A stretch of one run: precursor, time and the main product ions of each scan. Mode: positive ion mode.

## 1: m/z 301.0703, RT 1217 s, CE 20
-----
45.701 180
51.267 180
66.164 180
76.476 180
88.575 180
98.448 180
113.031 180
119.209 180
121.755 180
135.724 180
146.093 640
184.886 540
247.350 720
301.068 1000
-----

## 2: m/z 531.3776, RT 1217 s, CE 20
-----
88.075 231
148.925 166
164.919 162
222.877 118
355.144 105
371.330 114
439.662 201
442.316 131
443.416 131
448.058 170
464.391 183
465.383 258
486.417 118
531.382 1000
-----

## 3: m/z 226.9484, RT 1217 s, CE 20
-----
40.649 192
43.053 1000
60.150 192
91.569 192
106.125 192
116.273 192
130.032 192
138.832 192
152.077 192
165.792 192
187.188 213
-----

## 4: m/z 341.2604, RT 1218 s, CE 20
-----
114.084 62
126.840 62
133.081 267
135.006 192
145.098 315
149.094 301
168.972 62
225.917 62
228.989 185
241.255 62
241.819 62
317.044 62
341.259 1000
-----

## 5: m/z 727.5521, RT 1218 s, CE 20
-----
46.064 1000
341.204 78
342.207 82
357.201 232
359.215 123
477.309 78
542.482 104
543.531 74
609.377 76
685.428 238
686.429 82
725.075 109
725.541 234
727.549 453
-----

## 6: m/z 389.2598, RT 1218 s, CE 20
-----
51.910 68
79.945 68
103.013 248
130.836 68
137.108 68
193.009 68
203.758 68
244.921 68
266.978 68
389.262 1000
-----

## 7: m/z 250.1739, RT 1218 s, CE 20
-----
57.933 250
107.059 250
137.993 250
140.978 250
141.053 1000
142.980 250
160.134 250
183.182 250
195.111 250
233.177 250
-----

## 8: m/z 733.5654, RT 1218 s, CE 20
-----
55.056 52
57.069 58
181.072 48
191.022 49
221.111 56
332.878 47
333.201 89
365.224 780
366.227 84
453.352 65
522.235 54
701.543 46
731.571 74
733.565 1000
-----

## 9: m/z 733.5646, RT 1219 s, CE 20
-----
74.096 62
161.128 44
184.070 102
193.048 66
233.170 47
333.197 122
334.198 59
363.192 51
365.225 784
366.230 86
369.344 51
453.351 54
549.417 48
733.561 1000
-----

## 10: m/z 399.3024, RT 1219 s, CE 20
-----
46.064 626
87.914 24
120.907 24
158.095 100
181.093 24
199.074 97
261.079 24
297.272 295
322.016 24
352.834 24
363.330 24
399.303 1000
-----

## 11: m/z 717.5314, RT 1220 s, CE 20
-----
40.961 92
127.107 85
331.180 82
333.197 147
347.177 212
349.197 116
349.220 167
351.209 259
353.225 183
369.347 85
632.462 87
647.541 89
715.513 154
717.529 1000
-----

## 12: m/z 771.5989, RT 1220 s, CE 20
-----
184.070 317
185.070 183
195.097 214
333.199 205
335.213 179
405.207 170
489.341 286
515.363 196
599.487 290
702.549 357
703.554 540
725.535 303
769.588 357
771.596 1000
-----

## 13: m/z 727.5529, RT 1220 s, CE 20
-----
46.064 1000
83.082 175
93.066 162
176.150 136
319.223 165
357.199 432
358.201 200
359.211 248
370.348 181
608.386 143
685.427 616
686.570 159
725.542 873
727.556 590
-----

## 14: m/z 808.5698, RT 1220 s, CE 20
-----
124.997 128
146.980 1000
184.070 322
189.157 126
287.270 102
391.272 133
497.216 104
624.491 104
625.506 257
626.516 182
686.554 104
707.768 114
806.550 162
808.570 542
-----

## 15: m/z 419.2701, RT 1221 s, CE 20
-----
52.999 18
57.070 17
67.981 5
171.062 22
172.110 21
293.131 21
293.315 11
295.139 15
333.165 13
333.228 15
334.230 22
348.256 13
364.202 12
419.271 1000
-----

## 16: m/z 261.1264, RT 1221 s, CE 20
-----
94.918 43
117.054 250
142.816 43
253.260 43
261.126 1000
-----

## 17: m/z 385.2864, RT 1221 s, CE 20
-----
78.915 51
133.983 51
160.146 51
163.073 199
170.159 415
171.824 51
172.946 51
181.855 51
184.813 51
231.053 51
327.080 142
339.329 182
366.355 165
385.287 1000
-----

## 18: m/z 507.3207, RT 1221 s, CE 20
-----
79.090 45
142.906 45
170.087 229
177.859 45
183.827 45
193.208 45
200.151 90
304.970 129
371.154 244
382.190 119
421.213 209
429.314 95
435.850 144
507.324 1000
-----

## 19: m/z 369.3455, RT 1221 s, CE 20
-----
49.502 80
57.069 732
61.039 1000
67.054 312
71.546 170
95.084 170
95.207 98
123.116 339
163.145 357
173.136 170
261.254 259
282.218 232
369.347 205
-----

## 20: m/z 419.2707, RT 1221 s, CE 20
-----
68.022 21
127.035 17
142.058 12
144.934 7
150.028 16
156.808 17
173.197 13
227.180 8
293.130 21
324.874 11
347.244 9
419.271 1000
-----

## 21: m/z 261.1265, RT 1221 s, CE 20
-----
91.956 34
140.083 34
207.074 34
222.026 34
230.118 34
247.006 34
248.971 34
261.127 1000
-----

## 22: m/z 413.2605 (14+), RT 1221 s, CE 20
-----
41.038 141
57.069 156
58.065 149
59.989 134
72.083 151
116.050 103
136.045 83
142.937 252
301.136 166
302.147 83
413.259 1000
415.038 189
415.145 144
415.269 111
-----

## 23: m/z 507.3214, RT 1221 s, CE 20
-----
55.007 26
57.070 81
95.969 26
127.033 130
153.126 121
156.051 26
205.041 78
381.188 199
395.187 145
421.209 64
475.673 29
484.907 127
490.426 92
507.319 1000
-----

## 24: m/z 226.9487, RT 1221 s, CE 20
-----
140.141 1000
191.196 200
194.212 200
219.802 200
-----

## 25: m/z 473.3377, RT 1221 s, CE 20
-----
40.961 127
45.036 235
72.947 42
82.060 42
86.095 66
135.001 108
141.939 42
142.936 319
206.149 202
305.149 258
388.150 146
406.327 253
415.148 164
473.339 1000
-----

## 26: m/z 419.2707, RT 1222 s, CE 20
-----
59.988 13
60.043 13
71.010 18
83.008 19
112.048 15
226.950 8
257.053 13
293.131 18
347.238 17
419.271 1000
-----

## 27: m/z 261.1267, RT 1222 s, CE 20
-----
83.020 144
193.173 32
200.199 97
261.129 1000
-----

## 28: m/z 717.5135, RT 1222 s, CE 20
-----
55.053 371
135.113 258
223.093 329
317.201 240
333.198 701
347.178 377
348.185 258
349.195 905
349.229 755
350.234 485
351.210 1000
371.352 264
441.324 246
715.520 958
-----

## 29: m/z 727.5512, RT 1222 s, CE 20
-----
46.064 1000
129.983 108
317.203 141
318.212 84
357.197 91
359.214 136
361.231 80
533.944 92
542.484 77
658.552 84
685.429 132
686.428 124
725.540 153
727.552 577
-----

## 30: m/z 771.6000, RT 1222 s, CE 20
-----
135.122 151
164.918 156
184.071 316
319.221 203
333.201 252
335.217 316
335.239 159
701.538 188
702.542 455
703.549 933
704.558 264
705.562 142
769.579 380
771.600 1000
-----

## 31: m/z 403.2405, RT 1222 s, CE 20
-----
59.002 28
73.043 28
116.133 28
129.988 147
131.908 98
146.080 28
150.091 107
160.102 28
175.802 28
243.918 28
246.179 110
269.026 28
283.260 153
403.240 1000
-----

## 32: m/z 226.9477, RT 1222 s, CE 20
-----
43.028 731
81.067 1000
102.090 628
109.033 115
139.894 115
145.853 115
158.962 539
210.945 115
219.206 115
-----

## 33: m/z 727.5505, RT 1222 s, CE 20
-----
46.064 1000
222.116 83
317.205 301
318.211 83
357.196 77
359.217 155
360.220 148
361.231 94
685.427 367
685.545 83
686.426 232
686.471 86
725.550 322
727.555 509
-----

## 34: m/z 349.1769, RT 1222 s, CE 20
-----
73.073 56
78.992 56
98.062 56
121.935 56
195.796 56
270.296 56
308.356 56
315.970 56
345.267 56
349.178 1000
-----

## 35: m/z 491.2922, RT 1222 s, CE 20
-----
60.954 51
61.039 292
87.895 51
128.141 263
161.134 171
263.191 143
271.114 109
354.043 154
424.389 400
426.390 280
444.407 103
489.353 120
489.423 246
491.289 1000
-----

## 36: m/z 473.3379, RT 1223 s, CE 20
-----
86.947 29
145.138 174
156.114 29
187.804 29
189.882 29
219.188 29
228.898 29
261.129 110
273.302 29
293.202 123
302.721 29
361.181 71
412.405 119
473.337 1000
-----

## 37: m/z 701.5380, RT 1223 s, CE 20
-----
81.066 16
161.135 16
184.072 19
215.179 15
233.998 15
247.126 17
317.204 13
333.199 717
334.203 105
335.214 428
336.217 81
582.944 13
699.522 22
701.538 1000
-----

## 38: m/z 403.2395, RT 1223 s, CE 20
-----
46.064 112
52.991 16
54.941 16
83.058 16
168.099 16
224.144 16
235.972 16
236.105 16
296.851 16
321.898 16
338.005 16
358.308 65
359.374 44
403.240 1000
-----

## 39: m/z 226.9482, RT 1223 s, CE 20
-----
55.135 184
59.087 184
61.522 204
81.537 184
102.160 184
116.655 184
147.242 184
158.962 1000
160.572 184
187.886 184
198.661 184
206.502 184
211.274 184
-----

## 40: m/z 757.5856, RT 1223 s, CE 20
-----
135.115 296
184.070 1000
369.361 222
373.193 192
387.167 271
389.188 192
391.203 232
687.554 517
691.514 197
701.540 478
702.552 182
747.525 246
755.571 291
757.582 946
-----

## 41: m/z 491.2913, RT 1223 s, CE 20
-----
45.035 388
288.150 388
310.961 78
371.282 78
385.175 155
427.387 172
442.890 78
475.950 78
491.294 1000
-----

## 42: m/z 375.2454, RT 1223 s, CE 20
-----
43.017 15
57.079 13
241.025 14
245.125 11
249.105 5
277.045 12
375.245 1000
-----

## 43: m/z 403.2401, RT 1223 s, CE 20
-----
46.066 32
69.027 16
69.038 16
87.914 16
92.043 16
129.984 64
180.028 16
188.930 16
226.096 16
279.710 16
291.347 16
329.848 16
358.302 42
403.240 1000
-----

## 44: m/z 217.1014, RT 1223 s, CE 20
-----
58.064 321
87.868 115
138.050 115
217.101 1000
-----

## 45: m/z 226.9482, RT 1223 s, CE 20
-----
41.115 205
45.022 205
45.057 614
46.064 1000
46.815 205
54.124 205
66.889 205
78.151 205
86.239 205
87.640 205
93.652 205
139.634 205
159.319 205
163.292 205
-----

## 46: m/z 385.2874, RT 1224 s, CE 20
-----
46.065 274
164.136 46
187.804 46
198.227 46
224.902 46
258.813 46
259.914 132
321.311 178
336.752 46
338.340 117
385.286 1000
-----

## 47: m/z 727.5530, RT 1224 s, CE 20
-----
46.065 955
55.054 224
245.691 176
357.198 1000
358.203 167
360.214 194
361.229 245
369.344 176
520.501 167
603.470 167
685.424 430
685.544 272
725.539 507
727.551 651
-----

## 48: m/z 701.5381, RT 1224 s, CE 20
-----
46.065 17
161.129 16
175.146 30
184.071 46
243.206 21
317.205 17
319.221 15
331.183 18
333.200 591
334.201 72
335.214 496
336.216 55
699.522 17
701.537 1000
-----

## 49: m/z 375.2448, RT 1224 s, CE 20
-----
43.054 20
287.125 11
375.246 1000
-----

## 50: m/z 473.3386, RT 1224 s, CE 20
-----
47.903 24
59.990 128
95.130 24
115.102 24
142.936 225
174.135 24
175.007 24
188.067 24
191.888 24
206.856 99
413.255 134
415.272 51
471.425 53
473.338 1000
-----

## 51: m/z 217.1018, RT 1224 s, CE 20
-----
45.334 1000
48.114 1000
54.560 1000
61.412 1000
69.516 1000
87.804 1000
92.267 1000
95.953 1000
109.720 1000
115.048 1000
126.217 1000
163.601 1000
-----

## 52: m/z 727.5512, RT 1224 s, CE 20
-----
46.065 1000
341.205 157
358.202 140
359.217 237
361.234 105
473.314 182
591.189 107
685.423 260
685.546 157
686.429 105
686.538 99
725.541 466
725.618 126
727.552 631
-----

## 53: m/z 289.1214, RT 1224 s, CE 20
-----
67.922 155
132.101 672
177.808 155
178.173 155
182.131 155
240.119 155
265.752 155
289.119 1000
-----

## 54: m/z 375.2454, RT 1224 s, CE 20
-----
57.069 9
161.004 8
207.985 7
309.082 9
375.245 1000
-----

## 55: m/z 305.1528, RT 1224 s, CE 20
-----
42.997 18
52.706 18
58.064 589
62.782 18
65.038 120
67.891 18
70.339 18
72.102 18
75.831 18
91.052 331
107.046 114
129.985 72
212.235 162
305.152 1000
-----

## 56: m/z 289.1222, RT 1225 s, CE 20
-----
83.966 29
120.962 29
135.088 29
137.156 29
164.890 29
202.897 29
223.069 161
289.122 1000
-----

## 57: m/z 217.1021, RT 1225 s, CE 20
-----
64.930 196
80.946 1000
106.893 196
139.014 196
175.067 913
217.101 239
-----

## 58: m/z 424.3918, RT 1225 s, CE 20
-----
45.031 373
57.068 172
62.044 53
93.978 53
103.039 53
138.124 189
146.815 53
158.134 213
158.183 107
188.897 53
198.947 53
263.915 53
266.279 231
424.388 1000
-----

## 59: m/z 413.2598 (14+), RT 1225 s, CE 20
-----
43.053 408
45.033 240
57.071 301
59.992 306
60.043 230
121.061 296
142.934 571
144.939 224
183.099 224
301.136 393
320.287 398
374.159 240
413.261 1000
415.034 219
-----

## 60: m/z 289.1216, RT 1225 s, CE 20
-----
44.049 119
53.967 32
55.053 32
243.114 119
246.833 32
278.088 32
281.305 32
289.123 1000
-----

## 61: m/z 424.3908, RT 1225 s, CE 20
-----
42.966 37
57.069 191
59.989 106
60.979 37
80.021 37
90.070 37
93.993 37
125.136 37
200.914 37
208.205 57
281.130 85
357.141 85
385.057 134
424.390 1000
-----

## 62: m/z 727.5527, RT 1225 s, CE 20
-----
46.065 820
125.132 205
184.070 329
274.060 192
341.203 303
357.200 556
359.212 825
362.234 197
370.350 226
591.499 184
685.433 350
686.427 397
725.541 974
727.550 1000
-----

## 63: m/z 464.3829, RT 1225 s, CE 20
-----
55.055 14
90.970 16
127.033 7
156.072 7
199.090 25
329.168 5
329.238 8
337.158 11
377.188 11
399.224 6
464.382 1000
-----

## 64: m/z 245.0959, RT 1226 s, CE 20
-----
43.017 1000
115.889 161
133.865 161
144.814 161
167.146 161
210.038 161
245.098 875
-----

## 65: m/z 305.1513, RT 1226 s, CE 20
-----
41.040 148
58.065 173
62.984 66
65.037 170
84.081 184
91.053 480
102.012 207
105.772 33
109.018 33
151.969 188
212.235 273
213.239 89
234.124 173
305.154 1000
-----

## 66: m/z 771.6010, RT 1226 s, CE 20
-----
184.072 381
195.098 237
221.079 272
333.195 420
335.216 218
336.219 362
467.373 214
615.472 210
701.534 346
703.555 794
704.555 459
725.533 303
769.585 731
771.598 1000
-----

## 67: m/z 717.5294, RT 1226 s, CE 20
-----
95.084 101
135.003 80
149.130 80
347.176 274
347.214 97
349.192 242
349.229 428
351.213 99
353.219 103
589.436 78
642.925 93
689.404 110
715.513 135
717.529 1000
-----

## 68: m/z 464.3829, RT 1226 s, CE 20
-----
168.986 9
201.777 6
377.190 9
378.201 7
448.348 9
456.448 6
464.382 1000
-----

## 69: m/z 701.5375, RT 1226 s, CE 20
-----
105.068 17
135.116 18
150.134 26
175.146 14
184.073 17
195.096 16
235.126 28
317.202 21
333.199 698
334.202 123
335.214 473
336.216 57
699.517 17
701.538 1000
-----

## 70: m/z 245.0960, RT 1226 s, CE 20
-----
41.039 502
43.054 286
44.013 191
50.915 45
51.893 45
55.054 75
63.231 45
72.090 151
77.904 45
97.164 45
117.703 45
149.078 45
154.730 45
245.097 1000
-----

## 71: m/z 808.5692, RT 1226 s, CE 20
-----
46.064 178
62.981 248
80.944 178
148.984 165
184.072 709
192.862 208
369.346 231
370.193 168
623.487 195
625.507 221
703.558 188
730.108 281
806.553 373
808.574 1000
-----

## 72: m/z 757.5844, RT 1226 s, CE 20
-----
45.032 203
124.995 190
184.070 1000
226.950 127
353.221 168
359.243 127
389.184 158
389.221 206
391.213 174
475.339 152
493.113 146
551.478 215
755.596 250
757.585 677
-----

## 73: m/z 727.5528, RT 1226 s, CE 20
-----
46.064 934
47.068 247
164.917 280
301.214 304
342.211 280
357.200 424
358.204 420
359.214 897
591.487 313
625.430 292
685.424 642
725.541 988
725.632 255
727.554 1000
-----

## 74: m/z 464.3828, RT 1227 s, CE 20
-----
141.052 13
308.014 12
377.188 15
391.153 9
464.383 1000
-----

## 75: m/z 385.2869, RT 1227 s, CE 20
-----
43.057 219
69.071 391
69.098 70
257.783 70
294.216 234
303.304 266
310.310 148
343.168 70
385.288 1000
-----

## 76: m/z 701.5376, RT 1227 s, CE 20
-----
46.063 15
121.099 17
147.113 15
195.095 29
260.233 15
315.189 17
317.206 39
331.180 33
333.199 614
334.201 113
335.214 614
336.218 77
699.524 30
701.537 1000
-----

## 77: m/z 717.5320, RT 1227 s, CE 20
-----
40.960 182
123.075 163
147.112 151
173.130 166
189.126 135
333.200 308
347.178 200
349.192 351
349.230 320
353.221 234
369.349 206
370.346 431
715.517 812
717.530 1000
-----

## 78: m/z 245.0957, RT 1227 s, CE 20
-----
68.005 188
106.084 1000
162.079 188
192.084 188
245.098 792
-----

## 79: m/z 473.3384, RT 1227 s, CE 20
-----
166.916 424
172.117 335
173.114 103
205.863 44
252.141 44
265.939 44
268.972 44
270.971 133
287.135 44
288.038 103
401.199 187
413.261 103
415.147 291
473.337 1000
-----

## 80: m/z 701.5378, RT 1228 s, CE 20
-----
119.082 21
159.111 14
181.078 13
184.071 49
193.192 14
203.172 15
317.208 26
333.198 698
334.202 121
335.214 510
336.218 93
337.221 18
699.522 17
701.537 1000
-----

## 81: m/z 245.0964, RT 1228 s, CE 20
-----
50.994 342
53.002 763
69.884 237
99.888 237
102.122 237
112.957 237
113.888 237
115.008 237
226.252 1000
-----

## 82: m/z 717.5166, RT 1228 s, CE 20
-----
124.110 450
173.096 295
195.099 282
251.117 316
317.201 517
333.199 383
347.176 1000
348.178 302
349.191 805
349.228 712
350.201 664
351.213 926
641.345 403
715.512 517
-----

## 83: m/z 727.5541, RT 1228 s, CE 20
-----
46.065 1000
357.199 482
359.213 479
361.232 287
542.483 204
592.487 174
647.384 177
685.426 204
685.543 210
686.425 263
686.545 165
687.559 234
725.544 503
727.554 835
-----

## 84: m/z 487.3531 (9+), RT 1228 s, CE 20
-----
43.057 173
46.065 538
46.074 156
46.995 133
57.068 117
75.024 133
81.068 117
198.130 128
376.250 112
424.389 752
425.392 255
442.399 390
443.406 332
487.353 1000
-----

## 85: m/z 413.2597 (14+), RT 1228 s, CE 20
-----
46.064 213
57.069 364
60.079 210
61.039 125
88.020 202
105.063 261
142.937 1000
160.946 165
210.256 114
227.126 154
301.134 669
344.128 386
373.150 147
413.260 459
-----

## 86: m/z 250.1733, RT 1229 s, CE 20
-----
50.737 123
64.623 123
93.240 123
105.396 123
106.384 123
110.733 123
113.328 123
118.636 123
128.381 123
134.096 1000
145.587 123
150.088 712
189.808 123
220.355 123
-----

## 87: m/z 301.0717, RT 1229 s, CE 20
-----
45.033 943
74.759 170
77.967 170
110.635 170
132.452 170
186.124 679
223.678 170
226.664 170
232.087 1000
237.397 547
270.198 170
285.056 170
-----

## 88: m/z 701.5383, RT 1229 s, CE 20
-----
108.091 16
119.085 20
147.117 21
215.177 23
226.111 16
317.207 20
331.188 25
333.199 755
334.204 146
335.215 588
336.218 82
369.343 31
615.470 15
701.538 1000
-----

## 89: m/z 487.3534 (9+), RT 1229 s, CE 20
-----
46.064 485
69.069 151
73.047 142
75.026 85
124.110 90
158.133 305
424.392 908
425.393 225
426.367 90
426.397 140
442.402 783
442.461 106
443.408 215
487.353 1000
-----

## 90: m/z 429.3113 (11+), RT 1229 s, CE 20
-----
46.071 213
60.043 239
226.948 218
252.266 133
262.139 287
266.326 48
280.657 48
325.301 53
338.331 192
371.163 202
429.314 1000
431.178 192
431.259 106
1246.430 53
-----

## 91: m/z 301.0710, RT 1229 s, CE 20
-----
62.981 1000
78.906 173
98.954 481
205.021 173
224.768 192
-----

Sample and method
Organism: Homo sapiens
Instrument: Bruker TIMS tof MS
Sample: extract: FASP filtrate; material: urine; factor: Metabolite peak Area; chromatography: Reversed phase; Bruker Intensity Solo 1.8 C18-2 (2.1 × 100 mm 1.8 μm 90 Å); sample source: Urine
Data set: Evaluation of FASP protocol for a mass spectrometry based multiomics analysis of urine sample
